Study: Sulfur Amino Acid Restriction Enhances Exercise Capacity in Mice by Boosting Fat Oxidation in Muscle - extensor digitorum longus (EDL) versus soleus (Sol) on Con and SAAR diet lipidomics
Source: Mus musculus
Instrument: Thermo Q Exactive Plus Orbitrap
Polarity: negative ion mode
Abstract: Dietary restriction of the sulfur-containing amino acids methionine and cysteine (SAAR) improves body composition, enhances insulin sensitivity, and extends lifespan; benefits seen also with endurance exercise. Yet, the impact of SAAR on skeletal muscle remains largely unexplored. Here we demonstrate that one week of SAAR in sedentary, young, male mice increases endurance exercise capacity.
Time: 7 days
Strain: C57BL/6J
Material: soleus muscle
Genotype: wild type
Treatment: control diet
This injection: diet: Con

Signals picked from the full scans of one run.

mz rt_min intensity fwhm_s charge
369.192 6.78 1.7e6 11 1
477.250 6.78 1.1e6 29 1
327.218 6.78 9.8e5 45 -
621.314 6.81 1.3e6 18 1
309.171 6.83 1.1e7 11 1
225.150 6.83 1.6e6 13 1
277.181 6.83 1.0e6 10 1
321.208 6.85 2.2e6 11 1
271.134 6.88 2.8e6 10 1
351.218 6.88 1.6e6 17 1
339.182 6.90 2.6e6 11 1
267.197 6.90 2.6e6 11 1
359.187 6.90 2.4e6 10 1
223.134 6.92 2.8e6 13 1
297.207 6.92 1.2e6 15 1
607.298 6.95 2.2e6 15 1
211.134 6.95 2.1e6 11 1
257.176 6.97 1.4e6 18 1
251.165 6.97 1.2e6 21 1
207.139 6.99 4.6e6 13 1
241.181 6.99 2.7e6 29 1
209.155 6.99 1.6e6 11 1
525.250 6.99 1.4e6 20 1
416.022 7.02 2.0e6 22 1
353.197 7.02 1.5e6 11 1
239.129 7.04 1.7e7 11 1
219.103 7.04 4.9e6 10 1
341.234 7.04 2.6e6 13 1
293.176 7.13 1.5e7 18 1
263.165 7.13 3.3e6 10 1
299.165 7.13 2.2e6 8 1
253.181 7.13 2.2e6 13 1
395.244 7.13 1.1e6 11 1
335.223 7.16 2.3e7 10 1
236.106 7.16 3.3e6 15 1
225.186 7.16 2.5e6 10 1
496.065 7.16 2.4e6 11 1
221.155 7.16 2.2e6 18 1
371.199 7.16 2.0e6 10 1
295.155 7.16 1.7e6 10 1
265.148 7.18 3.9e7 10 1
311.223 7.18 2.8e6 39 1
315.197 7.18 2.6e6 8 1
255.197 7.20 2.7e7 8 1
297.153 7.20 1.5e7 11 1
313.239 7.20 2.2e6 21 1
341.176 7.20 9.4e5 10 1
285.150 7.23 1.9e6 8 1
271.192 7.23 1.3e6 15 1
257.212 7.23 1.2e6 15 1
323.223 7.23 1.2e6 20 1
327.254 7.23 1.1e6 11 1
327.197 7.25 1.2e6 8 1
333.207 7.30 3.1e6 39 1
313.181 7.30 1.7e6 8 1
329.213 7.30 1.7e6 8 1
387.158 7.32 2.6e6 10 1
255.080 7.32 2.2e6 8 1
251.202 7.34 1.6e6 10 1
285.207 7.37 2.9e6 17 1
273.090 7.37 1.2e6 8 1
325.239 7.39 3.8e6 11 1
353.200 7.39 1.0e6 13 1
249.150 7.41 6.3e6 10 1
337.239 7.41 5.2e6 20 1
311.169 7.43 1.4e7 20 1
421.227 7.43 1.1e7 17 1
227.202 7.43 3.5e6 10 1
331.192 7.43 2.1e6 24 1
313.079 7.43 1.1e6 10 -
319.228 7.46 3.1e6 10 1
401.187 7.50 2.8e6 10 1
299.223 7.50 1.2e6 14 1
339.254 7.53 9.4e5 15 1
383.281 7.55 2.5e6 13 1
275.165 7.57 1.9e6 10 1
267.197 7.57 1.5e6 11 1
355.286 7.60 1.6e6 20 1
293.179 7.62 8.2e6 10 1
253.217 7.62 7.2e6 10 1
271.228 7.62 4.2e6 32 -
283.228 7.62 2.4e6 13 1
456.333 7.62 1.6e6 10 1
371.199 7.62 1.2e6 8 1
325.184 7.64 2.4e7 13 1
353.270 7.64 1.1e6 21 1
315.197 7.69 4.2e6 21 1
388.156 7.71 3.1e6 11 1
301.181 7.71 1.7e6 10 1
233.155 7.78 6.8e7 8 1
313.181 7.81 6.1e7 10 1
247.170 7.81 7.4e6 8 1
277.181 7.81 5.0e6 10 1
474.022 7.81 3.1e6 8 1
395.184 7.81 1.7e6 10 1
297.244 7.83 2.4e7 10 1
275.165 7.83 4.9e6 14 1
299.259 7.83 1.3e6 10 -
337.206 7.83 1.0e6 11 1
345.207 7.85 9.5e6 10 1
279.233 7.85 9.3e6 10 1
482.349 7.85 3.1e6 10 1
327.197 7.88 2.0e6 11 1
303.233 7.88 1.1e6 10 1
327.233 7.88 1.1e6 10 1
339.200 7.90 8.3e6 15 1
249.150 7.90 1.3e6 10 1
269.212 7.95 9.4e6 54 1
327.254 7.95 3.9e6 10 1
367.285 7.97 3.2e6 11 1
273.135 7.97 1.6e6 8 1
311.260 7.99 4.5e6 10 1
602.346 8.02 1.2e6 14 1
255.233 8.04 1.5e7 10 1
626.347 8.04 5.2e6 10 1
458.349 8.04 3.5e6 10 1
317.212 8.09 6.6e6 11 1
341.270 8.09 1.8e6 10 1
425.328 8.11 1.5e6 14 1
521.363 8.13 1.7e7 8 1
578.347 8.13 4.1e6 17 1
524.278 8.16 3.8e6 10 1
397.332 8.18 1.1e6 10 1
305.212 8.18 9.5e5 43 -
327.197 8.20 1.8e6 10 1
281.249 8.23 1.6e7 10 1
484.365 8.23 5.6e6 10 1
424.343 8.23 1.0e6 10 1
685.396 8.25 1.2e6 10 1
221.155 8.27 1.8e7 8 1
299.259 8.27 6.4e6 32 1
325.275 8.27 1.6e6 14 1
309.244 8.27 1.0e6 10 1
257.155 8.30 1.5e7 8 1
331.192 8.30 4.3e6 10 1
315.254 8.30 2.1e6 18 1
250.145 8.32 1.1e7 10 1
554.347 8.37 3.9e7 8 1
480.310 8.37 1.9e6 10 1
307.228 8.37 1.1e6 11 1
295.228 8.39 1.8e6 18 1
636.350 8.39 1.5e6 11 1
277.166 8.39 9.4e5 8 -
473.283 8.41 5.1e6 14 1
223.028 8.41 2.7e6 8 1
329.176 8.44 3.8e6 8 1
337.275 8.44 1.1e6 13 1
249.150 8.48 2.1e6 13 1
452.279 8.51 1.7e6 10 1
339.291 8.53 1.4e7 10 1
345.207 8.53 1.0e6 10 1
297.244 8.58 1.5e7 51 1
580.362 8.58 4.4e6 11 1
369.301 8.60 2.9e6 8 1
321.244 8.62 1.6e6 11 1
409.333 8.65 1.5e6 13 1
353.306 8.72 2.3e6 11 1
271.171 8.77 6.7e6 10 1
213.186 8.77 2.6e6 13 1
319.228 8.79 8.4e6 11 1
283.264 8.79 3.4e6 11 1
383.317 8.79 9.8e5 10 1
269.213 8.81 6.2e6 10 1
377.234 8.81 1.9e6 10 1
486.380 8.81 1.2e6 8 1
504.266 8.91 1.4e6 10 1
309.280 8.98 1.2e6 10 1
271.228 9.05 2.5e6 9 1
223.029 9.05 1.4e6 10 -
315.197 9.07 1.0e6 10 1
317.212 9.17 9.4e5 10 1
582.378 9.21 2.6e7 10 1
664.381 9.21 1.2e6 10 1
508.341 9.21 1.0e6 10 1
213.186 9.29 2.6e6 10 1
297.186 9.31 1.1e7 10 1
381.338 9.36 8.8e6 11 1
480.310 9.36 2.9e6 10 1
778.596 9.36 1.0e6 11 1
411.348 9.40 1.7e6 13 1
317.212 9.47 1.1e6 20 -
285.186 9.50 3.7e6 8 1
255.176 9.50 1.9e6 10 1
451.379 9.50 1.4e6 14 1
367.189 9.50 1.1e6 10 1
655.422 9.52 3.0e6 10 1
691.399 9.52 1.2e6 8 1
607.377 9.52 9.4e5 8 1
299.202 9.54 3.7e8 11 1
381.205 9.54 1.1e7 11 1
241.217 9.54 4.1e6 13 1
460.043 9.54 2.0e6 11 1
724.275 9.54 1.4e6 8 1
311.202 9.57 2.1e7 10 1
621.393 9.57 1.5e7 8 1
599.411 9.57 3.3e6 8 1
395.189 9.57 2.0e6 11 1
633.392 9.57 1.7e6 8 1
357.160 9.57 1.5e6 10 1
943.583 9.57 1.1e6 8 1
384.179 9.57 1.1e6 11 1
395.353 9.59 2.4e6 10 1
425.364 9.61 1.2e6 10 1
487.328 9.64 1.2e6 14 1
299.362 9.64 1.0e6 10 -
635.408 9.66 4.6e6 7 1
613.427 9.66 1.7e6 7 1
313.217 9.71 2.7e8 20 1
649.424 9.71 1.1e7 8 1
627.442 9.71 5.3e6 8 1
409.205 9.71 2.0e6 10 1
371.176 9.71 1.1e6 20 1
752.307 9.71 9.9e5 8 1
398.195 9.71 9.9e5 10 1
395.220 9.73 9.1e6 20 1
474.059 9.73 1.8e6 18 1
643.495 9.73 1.0e6 8 1
297.244 9.75 1.1e7 10 1
227.202 9.80 4.9e7 8 1
309.205 9.80 1.3e6 8 1
255.233 9.85 4.4e6 13 1
637.424 9.89 3.0e6 13 1
325.217 9.89 2.0e6 25 1
277.217 9.92 1.9e6 13 1
615.442 9.92 9.5e5 11 1
603.442 9.99 9.7e5 11 1
739.657 10.01 1.8e7 10 1
742.632 10.01 1.7e7 8 1
715.613 10.01 1.2e7 10 1
839.619 10.01 3.3e6 11 1
981.860 10.01 1.7e6 11 1
625.424 10.01 1.6e6 14 1
301.217 10.06 1.2e8 24 1
299.259 10.06 3.8e6 10 1
759.626 10.08 5.6e7 14 1
762.600 10.08 4.7e7 14 1
859.587 10.08 7.7e6 15 1
383.220 10.08 4.6e6 24 1
254.221 10.08 2.2e6 15 -
745.610 10.08 1.5e6 15 1
735.582 10.10 3.3e7 14 1
253.217 10.17 1.2e7 15 -
372.291 10.22 9.8e5 8 1
269.249 10.22 9.4e5 36 1
423.385 10.31 6.3e6 10 1
453.395 10.31 1.3e6 10 1
241.217 10.33 1.8e7 10 1
327.233 10.45 1.3e7 8 1
279.233 10.48 3.0e7 10 1
242.176 10.57 1.0e6 10 1
381.229 10.59 1.2e7 10 1
441.250 10.59 8.1e6 10 1
417.206 10.59 3.2e6 10 1
437.400 10.59 1.0e6 11 1
685.470 10.64 2.6e6 10 1
395.244 10.64 1.1e6 15 1
449.255 10.64 1.0e6 10 1
787.657 10.66 1.0e6 13 1
790.632 10.69 1.0e6 11 1
283.264 10.73 5.1e6 15 1
267.233 10.73 1.5e6 17 1
303.233 10.76 9.5e7 14 1
329.249 10.76 3.1e6 10 1
629.455 10.76 1.2e6 10 1
385.236 10.78 4.8e6 14 1
661.541 10.80 1.2e6 6 1
417.322 10.83 2.5e6 8 1
559.473 10.85 2.8e6 8 1
613.541 10.85 1.7e6 8 1
464.074 10.85 1.2e6 10 -
581.455 10.87 1.5e6 8 1
255.233 10.90 1.1e9 11 1
416.074 10.90 1.9e7 8 1
511.473 10.90 1.6e7 8 1
955.844 10.90 7.1e6 13 1
739.657 10.90 4.1e6 15 -
311.168 10.90 2.7e6 10 1
221.889 10.90 2.4e6 10 -
421.226 10.90 2.2e6 11 1
339.200 10.90 2.2e6 8 -
440.155 10.90 1.9e6 8 1
256.370 10.90 1.6e6 8 -
265.148 10.90 1.5e6 7 -
355.158 10.90 1.4e6 8 1
414.079 10.90 1.4e6 8 -
935.875 10.90 1.2e6 13 1
223.885 10.90 9.7e5 8 -
337.236 10.92 2.0e7 13 1
420.068 10.92 5.4e6 10 1
219.892 10.92 2.6e6 10 -
305.248 10.92 2.1e6 10 1
419.239 10.92 1.7e6 13 1
615.458 10.92 1.5e6 11 1
297.153 10.92 1.4e6 10 -
219.855 10.92 9.8e5 10 -
533.455 10.94 5.1e6 10 1
293.176 10.94 1.1e6 22 -
945.573 10.97 1.2e6 10 1
896.566 11.01 1.5e6 15 1
297.280 11.06 4.0e6 15 1
267.233 11.08 1.7e6 8 1
341.270 11.11 1.1e6 10 1
281.249 11.18 6.5e7 10 1
363.252 11.18 1.9e6 10 1
317.249 11.22 2.9e6 27 1
400.322 11.27 1.8e6 8 1
465.431 11.36 4.4e6 10 1
331.265 11.36 1.4e6 10 1
358.312 11.36 1.2e6 10 1
255.822 11.41 1.2e6 65 -
257.819 11.41 1.2e6 65 -
269.249 11.48 5.8e7 10 1
351.252 11.48 1.6e6 10 1
369.301 11.57 1.1e6 11 1
295.264 11.86 1.1e6 13 1
455.248 11.91 1.6e7 11 1
491.224 11.91 2.4e6 8 1
924.597 11.93 1.2e6 10 1
325.311 11.98 4.2e6 15 1
565.243 12.02 1.0e6 10 1
529.266 12.05 8.4e6 11 1
945.573 12.05 1.3e6 8 1
283.264 12.07 1.5e9 10 1
567.536 12.07 9.1e7 8 1
365.267 12.07 2.2e7 14 1
325.184 12.07 1.3e7 8 1
311.169 12.07 1.2e7 8 1
589.517 12.07 1.0e7 12 1
339.200 12.07 8.3e6 8 1
421.226 12.07 6.4e6 10 1
297.153 12.07 6.0e6 8 1
265.148 12.07 4.3e6 10 1
293.177 12.07 1.3e6 15 -
895.771 12.07 1.2e6 10 1
223.028 12.07 1.0e6 10 -
309.174 12.07 9.6e5 10 -
983.875 12.09 8.5e6 12 1
671.521 12.09 2.8e6 12 1
383.190 12.09 1.9e6 11 1
497.078 12.09 1.8e6 7 1
963.907 12.09 1.8e6 12 1
442.110 12.09 1.3e6 14 1
470.183 12.09 1.2e6 11 1
692.401 12.09 1.1e6 10 1
459.143 12.09 9.7e5 11 1
654.302 12.11 3.9e6 11 1
739.657 12.11 3.6e6 18 1
447.270 12.11 1.7e6 15 1
468.186 12.11 1.6e6 12 -
284.416 12.11 1.5e6 7 -
444.106 12.14 1.9e7 14 1
448.099 12.14 5.7e6 14 1
219.892 12.14 2.4e6 14 -
221.889 12.14 2.3e6 14 -
822.529 12.21 1.7e6 14 1
695.631 12.21 1.5e6 11 1
698.606 12.21 1.1e6 10 1
369.301 12.23 1.4e6 8 1
339.327 12.25 3.4e6 18 1
311.296 12.28 6.6e6 10 1
745.503 12.28 2.5e6 10 1
309.280 12.28 2.4e6 10 1
715.600 12.32 6.4e6 11 1
718.575 12.32 5.4e6 11 1
691.556 12.32 4.1e6 10 1
255.822 12.32 1.0e6 42 -
257.819 12.32 1.0e6 42 -
373.313 12.35 2.3e6 11 1
537.489 12.35 1.0e6 10 1
507.478 12.42 3.6e6 10 1
654.303 12.42 3.5e6 10 1
386.343 12.46 4.2e6 8 1
759.570 12.46 1.8e6 11 1
762.531 12.61 2.9e6 13 1
860.545 12.63 1.3e6 11 -
297.280 12.65 1.7e7 8 1
672.293 12.65 2.6e6 8 1
915.599 12.65 1.5e6 10 1
747.566 12.65 1.5e6 8 1
397.332 12.68 1.9e6 11 1
741.616 12.70 1.7e6 20 -
744.590 12.70 1.5e6 13 1
777.577 12.72 2.5e6 11 1
747.519 12.77 1.7e7 10 1
909.550 12.86 6.9e6 10 1
861.550 12.86 4.3e6 11 -
457.369 12.86 1.3e6 10 1
836.545 12.91 2.3e7 11 1
885.550 12.91 1.6e7 11 1
788.545 12.91 8.5e6 15 1
859.588 12.93 3.0e6 70 1
812.545 12.96 2.4e6 10 1
839.619 12.96 1.0e6 31 1
459.327 12.98 1.4e6 15 1
834.529 13.03 1.7e7 11 1
810.529 13.05 1.4e6 13 1
734.310 13.07 2.4e6 8 1
844.550 13.07 1.3e6 11 1
726.637 13.10 1.2e7 8 1
823.624 13.10 2.6e6 15 1
